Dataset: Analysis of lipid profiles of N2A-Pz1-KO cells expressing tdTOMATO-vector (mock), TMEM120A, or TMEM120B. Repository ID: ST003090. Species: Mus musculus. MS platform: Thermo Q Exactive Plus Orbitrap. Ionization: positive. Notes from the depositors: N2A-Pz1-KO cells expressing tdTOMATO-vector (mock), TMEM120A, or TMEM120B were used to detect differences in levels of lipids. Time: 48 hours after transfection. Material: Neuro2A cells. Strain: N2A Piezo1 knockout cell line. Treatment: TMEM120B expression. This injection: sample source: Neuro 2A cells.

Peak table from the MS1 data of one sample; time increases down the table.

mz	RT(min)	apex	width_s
734.6645	14.84	8.5e4	7
606.6176	14.84	7.1e4	5
668.6540	14.85	2.6e5	11
723.7328	14.85	2.3e5	12
705.5994	14.85	2.0e5	9
589.5013	14.85	1.5e5	8
650.0042	14.85	1.4e5	182
674.6428	14.85	1.1e5	7
762.6373	14.85	3.5e5	10
598.5498	14.85	1.8e5	7
304.2476	14.85	1.3e5	77
685.6525	14.85	1.2e5	10
372.3183	14.85	1.0e5	52
638.6348	14.85	9.6e4	4
797.6223	14.85	9.2e4	5
619.6205	14.85	7.9e4	6
1016.8241	14.86	2.6e5	10
1054.2955	14.86	1.4e5	11
658.5765	14.86	1.1e5	9
879.6655	14.86	9.9e4	9
637.5953	14.86	8.8e4	6
897.6310	14.87	4.6e5	10
623.5599	14.87	4.5e5	10
859.6966	14.87	3.9e5	13
628.5500	14.87	2.9e5	9
1042.6825	14.87	2.7e5	8
678.6019	14.87	1.9e5	11
914.6575	14.87	1.8e5	9
921.7130	14.87	1.7e5	20
725.6837	14.87	1.1e5	7
826.7119	14.87	1.1e5	7
702.6233	14.87	9.5e4	10
464.3728	14.87	9.2e4	10
686.5873	14.87	8.0e4	4
670.5965	14.87	7.9e4	9
531.4676	14.87	7.3e4	4
1013.6195	14.88	6.5e5	10
588.4978	14.88	2.8e5	9
673.5947	14.88	2.8e5	9
591.9464	14.88	2.2e5	454
1019.6068	14.88	1.7e5	11
1098.7451	14.88	1.5e5	7
898.7148	14.88	1.4e5	9
669.6574	14.88	1.3e5	13
806.6894	14.89	5.3e5	13
1097.6183	14.89	3.4e5	10
1084.7295	14.89	1.9e5	9
1017.8275	14.89	1.6e5	9
655.5664	14.89	1.1e5	9
630.5512	14.89	9.3e4	6
607.5551	14.89	8.8e4	6
791.6351	14.89	8.7e4	9
942.6891	14.89	8.3e4	7
575.5706	14.89	7.4e4	5
551.5867	14.90	2.7e5	10
679.6052	14.90	1.1e5	5
623.6804	14.91	5.1e5	9
1014.6513	14.91	2.7e5	9
763.6402	14.91	1.8e5	12
672.5914	14.91	6.1e5	12
897.7124	14.91	5.1e5	17
637.6962	14.91	4.7e5	11
671.5573	14.91	3.8e5	12
679.4295	14.91	2.8e5	11
569.5497	14.91	2.1e5	11
770.6492	14.91	2.1e5	13
641.5545	14.91	1.8e5	8
840.7274	14.91	1.3e5	10
654.5657	14.91	1.1e5	10
403.2318	14.91	1.0e5	159
486.3548	14.91	7.1e4	9
648.5919	14.92	6.8e5	12
858.6932	14.92	6.6e5	14
628.5868	14.92	2.9e5	13
884.7087	14.92	2.9e5	13
589.5545	14.92	2.0e5	11
618.6171	14.92	1.8e5	9
649.5760	14.92	1.5e5	10
736.6802	14.92	1.2e5	11
609.6281	14.92	1.1e5	9
1146.1443	14.92	9.6e4	7
1129.3148	14.92	9.5e4	8
551.5391	14.92	9.4e4	11
682.6692	14.92	8.6e4	3
920.7096	14.94	2.4e5	21
814.6671	14.94	1.9e5	14
1120.1287	14.94	1.1e5	5
762.3069	14.94	7.2e4	9
438.3782	14.94	6.9e4	4
654.6022	14.95	4.1e5	12
800.6872	14.95	1.2e5	21
1188.1553	14.95	1.1e5	4
1147.1477	14.95	9.2e4	5
810.6339	14.95	8.1e4	8
750.6958	14.95	7.5e4	6
1130.1973	14.96	3.5e5	9
844.7323	14.96	1.3e5	13
610.6598	14.97	4.6e5	11
640.5512	14.97	4.0e5	8
575.5026	14.97	3.2e5	22
